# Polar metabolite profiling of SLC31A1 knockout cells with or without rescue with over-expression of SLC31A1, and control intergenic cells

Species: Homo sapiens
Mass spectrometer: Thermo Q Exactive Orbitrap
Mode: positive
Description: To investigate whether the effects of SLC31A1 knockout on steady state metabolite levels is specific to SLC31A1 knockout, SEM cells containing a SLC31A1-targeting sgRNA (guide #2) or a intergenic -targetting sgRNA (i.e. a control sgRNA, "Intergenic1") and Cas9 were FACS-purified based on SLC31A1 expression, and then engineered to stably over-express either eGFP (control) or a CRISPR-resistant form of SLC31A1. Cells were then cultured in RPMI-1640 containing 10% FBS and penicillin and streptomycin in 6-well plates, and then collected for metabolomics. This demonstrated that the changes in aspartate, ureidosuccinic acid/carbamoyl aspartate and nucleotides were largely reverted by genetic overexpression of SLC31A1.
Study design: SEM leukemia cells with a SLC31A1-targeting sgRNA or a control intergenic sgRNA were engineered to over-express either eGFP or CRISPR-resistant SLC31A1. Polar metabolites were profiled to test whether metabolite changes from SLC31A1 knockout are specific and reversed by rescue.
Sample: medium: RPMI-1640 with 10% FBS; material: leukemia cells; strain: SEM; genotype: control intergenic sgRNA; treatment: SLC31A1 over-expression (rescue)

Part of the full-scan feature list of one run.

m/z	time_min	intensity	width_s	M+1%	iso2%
80.049	6.08	3.3e5	30	-	-
235.082	6.08	3.1e5	59	-	-
336.326	6.08	2.5e5	86	-	-
118.053	6.11	1.2e6	16	-	-
132.098	6.11	7.9e5	19	-	-
118.073	6.11	5.8e5	16	-	-
118.099	6.11	3.9e5	24	-	-
102.128	6.14	1.0e6	24	-	-
408.972	6.16	7.9e5	41	24	-
218.066	6.16	2.9e5	21	-	-
171.028	6.19	3.8e5	16	-	-
90.066	6.22	1.8e6	16	-	-
239.086	6.24	2.8e6	21	9	-
131.162	6.24	2.8e5	52	-	-
217.104	6.27	1.6e6	17	-	-
234.134	6.27	6.8e5	13	-	-
156.065	6.27	5.2e5	57	-	-
167.054	6.27	2.4e5	14	-	-
164.092	6.30	2.2e6	22	-	-
145.072	6.30	1.9e6	11	-	-
102.066	6.30	6.2e5	22	-	-
170.060	6.30	2.6e5	17	-	-
203.103	6.32	3.1e6	24	-	-
228.196	6.32	2.9e6	102	-	-
111.055	6.32	2.8e6	22	6	-
239.139	6.32	2.6e6	97	14	-
72.044	6.32	1.9e6	10	-	-
137.082	6.32	1.7e6	14	-	-
182.092	6.32	1.5e6	35	12	-
113.071	6.32	1.4e6	43	-	-
146.060	6.32	1.1e6	17	-	-
183.076	6.32	1.1e6	25	-	-
118.065	6.32	9.0e5	19	-	-
157.072	6.32	8.5e5	22	-	-
159.091	6.32	7.1e5	21	-	-
184.108	6.32	6.6e5	59	-	-
352.321	6.32	6.2e5	114	-	-
144.081	6.32	6.2e5	17	-	-
179.093	6.32	6.1e5	22	-	-
178.123	6.32	6.0e5	43	-	-
123.066	6.32	5.2e5	14	-	-
132.081	6.32	4.3e5	19	-	-
354.337	6.32	4.3e5	75	-	-
295.050	6.32	3.9e5	16	-	-
194.104	6.32	3.7e5	13	-	-
159.067	6.32	3.6e5	33	-	-
141.077	6.32	3.4e5	11	-	-
177.113	6.32	3.4e5	11	-	-
197.103	6.32	3.1e5	21	-	-
158.084	6.32	3.0e5	11	-	-
255.060	6.32	3.0e5	24	-	-
270.120	6.32	2.8e5	22	-	-
260.124	6.32	2.7e5	33	-	-
145.097	6.32	2.7e5	33	-	-
230.102	6.32	2.6e5	37	-	-
198.124	6.32	2.5e5	29	-	-
73.040	6.32	2.5e5	19	-	-
87.026	6.32	2.5e5	17	-	-
211.119	6.32	2.4e5	10	-	-
118.123	6.35	3.2e6	14	-	-
158.068	6.35	2.6e6	21	-	-
155.069	6.35	2.5e6	21	-	-
185.065	6.35	2.1e6	16	-	-
159.069	6.35	8.9e5	25	-	-
226.180	6.35	8.7e5	98	-	-
159.083	6.35	7.7e5	33	-	-
563.027	6.35	7.5e5	16	-	-
282.120	6.35	6.4e5	21	-	-
116.045	6.35	4.2e5	16	-	-
200.165	6.35	3.7e5	53	-	-
173.056	6.35	3.5e5	24	-	-
289.137	6.35	3.4e5	21	-	-
269.099	6.35	2.9e5	60	-	-
163.082	6.35	2.6e5	10	-	-
129.104	6.35	2.6e5	17	-	-
198.112	6.35	2.6e5	100	-	-
130.065	6.35	2.4e5	13	-	-
159.085	6.38	3.3e5	33	-	-
90.058	6.38	2.6e5	16	-	-
150.052	6.40	3.5e5	19	-	-
155.045	6.40	3.5e5	19	-	-
158.076	6.40	3.2e5	21	-	-
172.072	6.43	2.0e6	16	-	-
142.097	6.43	1.2e6	24	-	-
154.061	6.43	1.2e6	24	-	-
156.067	6.43	4.7e5	8	-	-
139.087	6.43	4.6e5	35	-	-
244.191	6.43	4.1e5	87	-	-
151.058	6.43	4.0e5	16	-	-
150.053	6.43	2.9e5	16	-	-
117.102	6.43	2.4e5	54	-	-
137.045	6.45	9.4e5	19	-	-
311.119	6.45	8.5e5	19	-	-
135.027	6.45	7.3e5	22	-	-
215.139	6.45	7.3e5	103	-	-
134.035	6.45	7.2e5	21	-	-
140.044	6.45	6.9e5	25	-	-
107.065	6.45	6.4e5	22	-	-
228.098	6.45	5.3e5	41	-	-
155.075	6.45	4.5e5	24	-	-
228.159	6.45	3.5e5	25	-	-
167.081	6.45	3.1e5	78	-	-
328.187	6.45	2.8e5	27	-	-
84.044	6.48	5.0e5	38	-	-
218.103	6.48	4.4e5	41	-	-
196.108	6.48	4.4e5	40	-	-
157.097	6.48	3.3e5	49	-	-
858.898	6.48	3.1e5	41	-	-
89.071	6.48	2.5e5	33	-	-
200.067	6.48	2.4e5	17	-	-
72.044	6.51	3.0e6	27	-	-
150.112	6.51	1.2e6	14	-	-
218.175	6.51	6.4e5	25	-	-
174.033	6.51	3.8e5	16	-	-
141.059	6.51	3.8e5	22	-	-
138.076	6.51	3.6e5	35	-	-
74.060	6.51	3.3e5	68	-	-
222.097	6.56	4.0e5	32	-	-
289.120	6.56	3.4e5	13	-	-
214.119	6.59	1.3e6	22	-	-
137.071	6.59	7.3e5	33	-	-
229.199	6.59	4.7e5	103	-	-
156.066	6.59	4.4e5	59	-	-
92.059	6.59	2.6e5	24	-	-
141.076	6.59	2.5e5	11	-	-
264.129	6.59	2.4e5	32	-	-
262.025	6.59	2.4e5	19	-	-
95.060	6.61	1.3e6	32	-	-
186.160	6.61	1.0e6	53	-	-
160.074	6.61	9.3e5	32	-	-
119.082	6.61	8.5e5	35	-	-
170.118	6.61	7.7e5	30	-	-
141.070	6.61	5.1e5	17	-	-
237.054	6.61	3.8e5	17	-	-
90.052	6.61	3.6e5	16	-	-
141.073	6.61	3.1e5	18	-	-
142.063	6.64	7.7e5	17	-	-
124.059	6.64	7.1e5	17	-	-
182.067	6.64	6.4e5	14	-	-
195.088	6.64	6.3e5	21	-	-
159.071	6.64	6.2e5	14	-	-
263.050	6.64	6.0e5	14	-	-
185.073	6.64	3.7e5	21	-	-
128.107	6.64	3.3e5	102	-	-
221.059	6.64	2.9e5	19	-	-
441.947	6.64	2.6e5	49	-	-
141.072	6.67	7.0e5	17	-	-
164.082	6.67	5.5e5	22	-	-
102.091	6.72	4.5e5	11	-	-
185.092	6.75	1.8e6	49	9	-
204.134	6.75	4.8e5	21	-	-
212.103	6.75	3.9e5	102	-	-
158.154	6.77	2.0e6	26	10	-
456.918	6.77	3.5e5	45	-	-
175.090	6.77	3.1e5	16	-	-
212.164	6.77	3.1e5	105	-	-
184.072	6.80	1.4e6	18	-	-
152.057	6.80	1.3e6	14	-	-
205.104	6.80	1.1e6	14	-	-
145.072	6.80	7.4e5	14	-	-
133.072	6.80	4.8e5	16	-	-
166.123	6.80	3.5e5	14	-	-
243.060	6.85	4.1e5	14	-	-
134.081	6.88	6.0e5	27	-	-
206.077	6.88	4.9e5	26	-	-
117.066	6.88	4.4e5	14	-	-
284.197	6.88	4.3e5	30	-	-
257.097	6.88	4.2e5	19	-	-
128.953	6.88	2.8e5	24	-	-
101.107	6.88	2.7e5	70	-	-
431.385	6.88	2.5e5	37	-	-
177.088	6.91	3.6e5	18	-	-
335.106	6.93	5.2e5	14	-	-
199.001	6.93	4.1e5	29	-	-
132.095	6.93	2.4e5	11	-	-
166.072	6.96	3.9e5	13	-	-
165.051	6.99	2.8e6	37	12	14
219.098	6.99	2.8e6	11	10	-
164.092	6.99	1.3e6	13	-	-
172.108	6.99	7.4e5	21	-	-
261.121	6.99	6.9e5	21	-	-
129.102	6.99	6.5e5	24	-	-
601.335	6.99	5.1e5	13	30	-
229.155	6.99	3.8e5	26	-	-
366.076	6.99	3.8e5	14	-	-
181.028	6.99	3.4e5	38	-	-
257.053	6.99	3.1e5	8	-	-
241.079	7.01	3.2e6	10	9	-
148.097	7.01	2.7e6	24	7	-
130.086	7.01	2.6e6	18	-	-
204.044	7.01	2.5e6	18	7	-
458.125	7.01	1.1e6	10	17	-
227.103	7.01	7.8e5	27	-	-
142.134	7.01	5.0e5	60	-	-
267.109	7.01	4.1e5	11	-	-
433.139	7.01	3.4e5	6	-	-
144.102	7.01	2.8e5	24	-	-
147.168	7.01	2.7e5	26	-	-
413.142	7.01	2.7e5	10	-	-
371.193	7.04	1.3e6	10	-	-
